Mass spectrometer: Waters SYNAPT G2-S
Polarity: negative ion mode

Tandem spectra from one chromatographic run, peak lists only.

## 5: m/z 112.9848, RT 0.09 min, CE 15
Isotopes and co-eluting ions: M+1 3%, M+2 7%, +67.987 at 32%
Tall, 50-100%: [99.9243]

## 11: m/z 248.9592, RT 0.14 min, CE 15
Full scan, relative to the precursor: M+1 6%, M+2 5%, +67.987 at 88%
Tall, 50-100%: [116.9273, 117.1286, 78.9602, 124.0759]

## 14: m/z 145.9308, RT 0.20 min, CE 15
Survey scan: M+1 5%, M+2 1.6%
Tall, 50-100%: [57.5946, 53.6973, 118.6265, 91.2571]

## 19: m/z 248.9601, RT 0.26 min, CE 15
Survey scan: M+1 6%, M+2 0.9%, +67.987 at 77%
Tall, 50-100%: [156.9097, 136.9205, 134.2216]

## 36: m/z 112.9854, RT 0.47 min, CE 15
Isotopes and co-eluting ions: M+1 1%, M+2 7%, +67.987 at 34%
Tall, 50-100%: [99.9253]

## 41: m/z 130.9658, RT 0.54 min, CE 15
Tall, 50-100%: [85.1921]

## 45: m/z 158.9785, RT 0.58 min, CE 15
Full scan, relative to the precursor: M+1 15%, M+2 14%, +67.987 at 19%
Tall, 50-100%: [70.9975, 114.9900, 114.9858, 88.9908, 71.9992]

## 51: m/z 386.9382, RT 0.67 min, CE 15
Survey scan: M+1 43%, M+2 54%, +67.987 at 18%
Short, 0-10%: [104.9535, 198.9029, 294.8237, 318.8640, 108.9041, 240.8902, 242.8800, 262.8697, 244.8884, 188.1624, 278.8701, 340.8378, 294.8319]
Medium, 10-50%: [78.9592, 276.8557, 238.8747, 176.8984, 254.8532, 276.8454, 92.9280, 178.8966, 238.8887, 354.7836, 239.8733, 322.8410, 244.8835]
Tall, 50-100%: [260.8824, 260.8727]

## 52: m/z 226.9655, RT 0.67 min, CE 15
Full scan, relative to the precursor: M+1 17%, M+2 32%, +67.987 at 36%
Medium, 10-50%: [156.9001, 208.2564, 170.8911, 182.9107, 92.9303, 98.9631, 170.8794, 136.9214]
Tall, 50-100%: [154.9168, 118.9425, 170.0830, 184.1062]

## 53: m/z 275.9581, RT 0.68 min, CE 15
Medium, 10-50%: [128.0061, 127.0608, 83.0129, 118.9415, 154.9154, 114.9902, 210.0870, 230.8438, 96.9260]
Tall, 50-100%: [92.9267, 257.1325, 96.9681]

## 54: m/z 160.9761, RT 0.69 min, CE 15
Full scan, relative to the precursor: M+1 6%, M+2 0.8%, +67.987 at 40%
Medium, 10-50%: [96.9702, 75.0064]
Tall, 50-100%: [87.0095]

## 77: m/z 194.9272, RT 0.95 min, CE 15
Medium, 10-50%: [152.8939, 78.9584, 79.1104, 148.0399]
Tall, 50-100%: [96.9606, 98.9548, 160.8425, 162.8385, 154.0512, 79.9573, 153.1383]

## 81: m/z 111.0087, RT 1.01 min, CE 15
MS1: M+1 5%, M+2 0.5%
Tall, 50-100%: [72.1142]

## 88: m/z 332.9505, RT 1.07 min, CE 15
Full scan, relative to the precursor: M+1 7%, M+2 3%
Medium, 10-50%: [96.9584, 191.0195, 108.9890, 230.9358, 216.9118, 200.9623, 317.0784, 155.9507, 122.0287, 198.9664, 127.0012, 161.0540, 225.0482, 154.9699, 193.0245, 152.0042, 79.9601, 98.9584, 131.0502, 137.9100, 218.9993, 159.8963, 132.9875, 156.1121, 119.0506]
Tall, 50-100%: [228.9408, 87.0090, 156.9561]

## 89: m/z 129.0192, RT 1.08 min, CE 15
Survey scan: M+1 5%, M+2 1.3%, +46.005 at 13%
Tall, 50-100%: [112.8714]

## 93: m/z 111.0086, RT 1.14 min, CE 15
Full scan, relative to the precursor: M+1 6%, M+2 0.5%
Tall, 50-100%: [98.3859]

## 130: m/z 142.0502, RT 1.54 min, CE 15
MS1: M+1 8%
Medium, 10-50%: [62.0207, 79.9824]
Tall, 50-100%: [102.0543]

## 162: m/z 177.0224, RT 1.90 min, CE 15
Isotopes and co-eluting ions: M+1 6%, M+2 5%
Medium, 10-50%: [135.0293, 121.0295, 108.0439, 159.0294, 149.0598, 135.0055, 131.9004, 132.0426, 164.0301]
Tall, 50-100%: [121.9986, 162.0567, 163.0248, 145.9496, 122.1305, 161.0346]

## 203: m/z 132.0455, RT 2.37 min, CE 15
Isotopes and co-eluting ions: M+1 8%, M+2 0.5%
Tall, 50-100%: [132.0438, 73.8887, 128.4550, 79.5931]

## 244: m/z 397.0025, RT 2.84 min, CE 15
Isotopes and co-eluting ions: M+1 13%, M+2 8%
Short, 0-10%: [188.0098]
Medium, 10-50%: [107.0502]
Tall, 50-100%: [187.0069]

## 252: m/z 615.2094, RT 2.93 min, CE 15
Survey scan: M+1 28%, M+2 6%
Short, 0-10%: [397.0021, 189.0050, 377.0802]
Medium, 10-50%: [107.0506, 188.0104]
Tall, 50-100%: [187.0069]

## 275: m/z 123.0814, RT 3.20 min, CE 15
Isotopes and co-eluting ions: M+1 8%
Medium, 10-50%: [93.6542]
Tall, 50-100%: [65.9881, 87.8928, 97.1749]

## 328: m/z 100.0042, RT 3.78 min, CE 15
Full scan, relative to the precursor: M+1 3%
Tall, 50-100%: [72.4898]

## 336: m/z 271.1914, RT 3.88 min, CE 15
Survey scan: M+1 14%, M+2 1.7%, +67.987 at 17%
Short, 0-10%: [153.0213]
Medium, 10-50%: [155.1089, 159.8935, 156.1095, 193.1248, 211.0311, 227.1060, 138.0672, 136.9379, 139.0735, 121.0652, 141.1281, 196.9011, 253.0610, 132.0462, 109.0649, 208.8662, 193.0508, 139.0786, 175.0415, 117.0339, 124.0515, 226.8734]
Tall, 50-100%: [271.1930]

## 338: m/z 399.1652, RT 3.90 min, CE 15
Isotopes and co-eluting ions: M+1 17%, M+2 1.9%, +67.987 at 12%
Short, 0-10%: [245.0829, 113.0253, 367.3084, 267.1595, 155.1057, 205.1256, 206.1284, 342.1345, 223.0968, 121.0277, 156.1154, 300.1272, 263.0932, 118.1257, 277.0547, 87.0138, 223.1044, 72.9937, 287.2200, 161.0956, 73.0305, 76.9330, 158.0954, 194.8359, 251.2662, 352.9710]
Medium, 10-50%: [85.0297]
Tall, 50-100%: [399.1669]

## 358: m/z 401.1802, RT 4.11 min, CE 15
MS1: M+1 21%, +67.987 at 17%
Short, 0-10%: [385.4341, 345.1493, 225.1138, 347.0692, 345.1613, 243.8741, 113.0268, 243.0505, 267.0389, 397.7523, 108.9274, 109.0678, 192.9454, 96.8991, 134.0252, 194.1285, 113.0611, 115.0035, 336.0396, 333.9797, 160.0739, 384.8293, 254.1083, 323.1464]
Medium, 10-50%: [121.0293, 209.0804, 113.0225]
Tall, 50-100%: [401.1772]

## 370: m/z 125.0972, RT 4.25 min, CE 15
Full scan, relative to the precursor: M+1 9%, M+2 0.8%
Tall, 50-100%: [125.0960]

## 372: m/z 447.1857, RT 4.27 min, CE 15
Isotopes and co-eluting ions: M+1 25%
Medium, 10-50%: [209.0821, 216.0247, 113.0247, 139.9540, 311.0960, 209.1541, 387.1963, 418.2110, 140.0368, 275.9648, 107.0512, 219.0605, 271.1909, 291.0175, 288.0435, 401.1828, 103.0041, 273.1665, 405.2143, 157.1248, 147.0453, 233.9488, 361.1501, 225.0055, 229.9541, 242.8611, 262.8555]
Tall, 50-100%: [447.1852]

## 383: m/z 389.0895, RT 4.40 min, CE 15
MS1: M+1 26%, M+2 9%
Short, 0-10%: [345.9749, 286.7924, 345.1546, 169.1260, 138.0311, 218.0585, 251.1248, 115.0065, 207.1071, 233.1178, 200.0806, 152.0445]
Medium, 10-50%: [195.0666, 265.1434, 181.0479, 137.0246, 165.0184, 250.1241, 165.0542, 127.0522, 166.0268, 96.9613, 263.1288]
Tall, 50-100%: [235.0984, 389.0898, 250.1178, 180.0426, 167.0332]

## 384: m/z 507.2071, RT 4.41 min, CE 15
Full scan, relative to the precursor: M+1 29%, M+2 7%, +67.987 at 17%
Short, 0-10%: [72.9844, 443.1936, 113.0240, 96.9616, 219.0623, 101.0240, 345.9804, 162.0190, 189.9023, 174.0547, 331.0854, 142.9676, 146.0819, 309.8086, 348.8221, 462.9957, 465.2065, 479.8777, 396.9611, 289.1382, 269.1463, 397.0045, 87.0096, 175.0707, 441.1343, 165.9007, 465.0133]
Tall, 50-100%: [507.2064]

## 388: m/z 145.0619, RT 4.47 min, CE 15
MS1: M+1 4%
Tall, 50-100%: [115.2201]

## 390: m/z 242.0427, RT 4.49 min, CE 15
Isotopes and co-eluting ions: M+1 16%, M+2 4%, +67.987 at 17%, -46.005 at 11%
Medium, 10-50%: [181.1245, 154.9452, 182.1202, 178.0490, 225.1050, 145.8873, 197.1190, 199.1339, 226.1122, 225.1136, 150.9132, 162.0938, 147.0308]
Tall, 50-100%: [131.9680, 207.0995, 135.0808, 102.9729, 163.1133]

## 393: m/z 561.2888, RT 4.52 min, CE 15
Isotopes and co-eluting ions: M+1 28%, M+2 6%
Short, 0-10%: [251.1403, 225.1625]
Medium, 10-50%: [145.0621, 127.0514, 207.1498, 270.1521, 561.2877]
Tall, 50-100%: [269.1501]

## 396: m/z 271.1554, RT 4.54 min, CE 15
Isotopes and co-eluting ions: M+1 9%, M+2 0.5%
Short, 0-10%: [128.1178, 129.0414, 147.0655, 84.0464, 181.1072, 101.0751, 152.9327, 142.1133, 168.0449, 140.1273, 124.0084]
Medium, 10-50%: [146.0657, 145.0617, 109.0414, 128.0529, 127.0530, 141.1106, 128.0346, 140.1077, 207.1512, 252.1433]
Tall, 50-100%: [208.1545]

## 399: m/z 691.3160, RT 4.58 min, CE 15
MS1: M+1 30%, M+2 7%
Medium, 10-50%: [346.1581]
Tall, 50-100%: [345.1550]

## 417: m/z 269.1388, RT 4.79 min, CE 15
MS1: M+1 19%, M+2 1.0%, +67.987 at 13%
Short, 0-10%: [145.0659, 200.8812, 227.1670, 136.0861, 147.8901, 150.0980, 193.0838]
Medium, 10-50%: [269.1412, 178.0659, 178.0597, 124.0881, 256.0973, 187.0096, 201.1089, 204.8126, 79.9556, 208.8685, 226.1794, 238.1180]
Tall, 50-100%: [163.0384, 135.0439]

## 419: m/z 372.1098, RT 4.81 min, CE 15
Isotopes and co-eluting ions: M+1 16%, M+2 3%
Short, 0-10%: [267.2532, 293.1626, 290.1452, 85.0315, 106.0385, 293.1554, 113.0381, 208.1009, 261.8509]
Medium, 10-50%: [135.0453, 294.1593, 191.0714, 241.1233]
Tall, 50-100%: [292.1542, 372.1111]

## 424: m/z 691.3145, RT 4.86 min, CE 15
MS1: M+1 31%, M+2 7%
Medium, 10-50%: [346.1568]
Tall, 50-100%: [345.1539]

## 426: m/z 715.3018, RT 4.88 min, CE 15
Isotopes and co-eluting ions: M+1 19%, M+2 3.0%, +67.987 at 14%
Short, 0-10%: [347.2233, 348.1629, 157.0139, 472.2211, 523.7755, 417.6720, 583.2217, 112.0158, 98.9216, 475.0957, 432.3027, 603.1714, 179.0134, 699.2863, 710.6857]
Medium, 10-50%: [346.1539, 347.1602, 346.1625, 535.0470, 537.0504, 346.1731, 427.0622, 238.8369, 649.2965, 345.1440, 371.1048]
Tall, 50-100%: [715.2999, 345.1540]

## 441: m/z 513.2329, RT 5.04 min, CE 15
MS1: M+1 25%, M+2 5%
Short, 0-10%: [179.1057, 95.0156, 164.0501, 174.9575, 220.8991, 220.1448, 396.7406, 151.0729, 276.2134, 287.8674, 163.0743, 175.0742, 194.1163, 328.1510, 381.8690, 227.0005, 154.0627, 206.0141]
Medium, 10-50%: [157.0862, 150.0678, 322.1719, 99.0079, 164.0855, 319.1924, 336.1927, 173.0408]
Tall, 50-100%: [513.2342, 337.2008]

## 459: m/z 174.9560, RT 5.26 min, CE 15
Medium, 10-50%: [159.8929]
Tall, 50-100%: [130.9642, 118.0318, 128.9501]

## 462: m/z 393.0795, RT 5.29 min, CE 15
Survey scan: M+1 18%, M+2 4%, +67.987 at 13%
Medium, 10-50%: [124.0761, 227.9382, 201.9942, 159.0457, 131.0733, 325.1285, 267.1309, 108.0461, 217.0435, 328.0798, 351.1756, 283.0912, 201.0884, 147.0454, 211.0301, 149.0617, 244.0377, 314.1343, 201.9903, 283.1161, 320.7921, 223.0619, 349.1278, 95.0477]
Tall, 50-100%: [194.1193, 316.1524, 100.0768, 187.0070]

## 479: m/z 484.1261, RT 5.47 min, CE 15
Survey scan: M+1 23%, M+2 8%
Short, 0-10%: [400.1383, 130.9681, 274.1386, 159.0437, 304.8497, 235.9104, 429.2212, 152.0417, 283.0488]
Medium, 10-50%: [273.1309, 484.1274]
Tall, 50-100%: [272.1299]

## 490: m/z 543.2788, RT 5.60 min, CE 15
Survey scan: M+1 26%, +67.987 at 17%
Short, 0-10%: [337.2385, 425.2526, 461.1412, 113.0238, 525.2667, 85.0291]
Tall, 50-100%: [543.2786]

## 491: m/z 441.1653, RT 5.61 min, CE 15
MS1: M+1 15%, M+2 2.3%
Short, 0-10%: [137.0572, 151.0741, 422.1510, 122.0678, 204.1141, 86.0323, 150.0720, 152.0798, 311.7465, 114.0264, 117.0197, 99.0107, 205.1197]
Medium, 10-50%: [441.1651, 218.1302, 219.1326, 264.1320, 263.1259, 150.0646, 113.0242, 221.1449, 262.1223, 265.1347, 85.0289]
Tall, 50-100%: [220.1423, 219.1385, 149.0599]

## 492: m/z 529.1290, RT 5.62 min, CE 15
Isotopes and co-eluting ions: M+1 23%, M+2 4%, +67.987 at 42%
Short, 0-10%: [285.1103, 463.1471]
Medium, 10-50%: [462.1468, 149.0605]
Tall, 50-100%: [461.1413]

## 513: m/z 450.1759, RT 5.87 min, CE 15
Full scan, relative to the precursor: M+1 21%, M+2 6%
Medium, 10-50%: [145.0591, 260.0360, 295.0902, 323.0500, 279.0172]
Tall, 50-100%: [403.0036, 383.1711, 113.0249, 242.0364, 275.1496, 273.2047, 152.1066, 96.9594, 226.0438, 383.1539, 274.1412, 273.1007, 235.0416, 129.0194, 175.0233, 245.1390, 307.0513, 308.0276, 253.0919, 175.0349, 274.2066, 286.0487, 261.8517]

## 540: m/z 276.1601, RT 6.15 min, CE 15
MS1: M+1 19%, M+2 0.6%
Medium, 10-50%: [173.0607, 229.8619, 180.1371, 211.1356, 217.0853, 236.0715, 225.8655, 228.7975, 65.0343, 191.0717, 209.9058]
Tall, 50-100%: [276.1600, 106.9800, 135.0489]

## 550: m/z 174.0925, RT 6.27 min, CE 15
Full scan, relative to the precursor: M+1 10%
Tall, 50-100%: [147.8574]

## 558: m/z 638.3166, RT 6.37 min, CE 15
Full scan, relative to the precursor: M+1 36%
Medium, 10-50%: [462.1641, 182.9411, 126.9481, 461.1685, 171.9444, 193.0365, 401.1416, 413.1442, 154.9451, 171.9492, 138.9523, 463.2803, 279.1582, 460.1565, 464.2643, 594.1732, 116.9270, 163.0743, 198.9348, 579.0582, 184.9524, 258.9581, 154.9505, 476.1529, 465.1819, 210.9323, 240.9467]
Tall, 50-100%: [638.3145]

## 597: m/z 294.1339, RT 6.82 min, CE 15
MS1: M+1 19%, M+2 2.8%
Short, 0-10%: [168.1325, 165.0539, 187.1079, 253.1876, 205.1235, 249.1488, 250.1468, 121.1022, 134.0025, 123.0795, 175.1174, 180.9013, 204.1461, 206.1224, 178.1244, 194.1580, 107.0490, 208.1317]
Medium, 10-50%: [235.1816, 128.0338, 180.0340, 127.0497, 109.0418, 181.1245, 236.1763]
Tall, 50-100%: [145.0621, 168.1388, 249.1105]
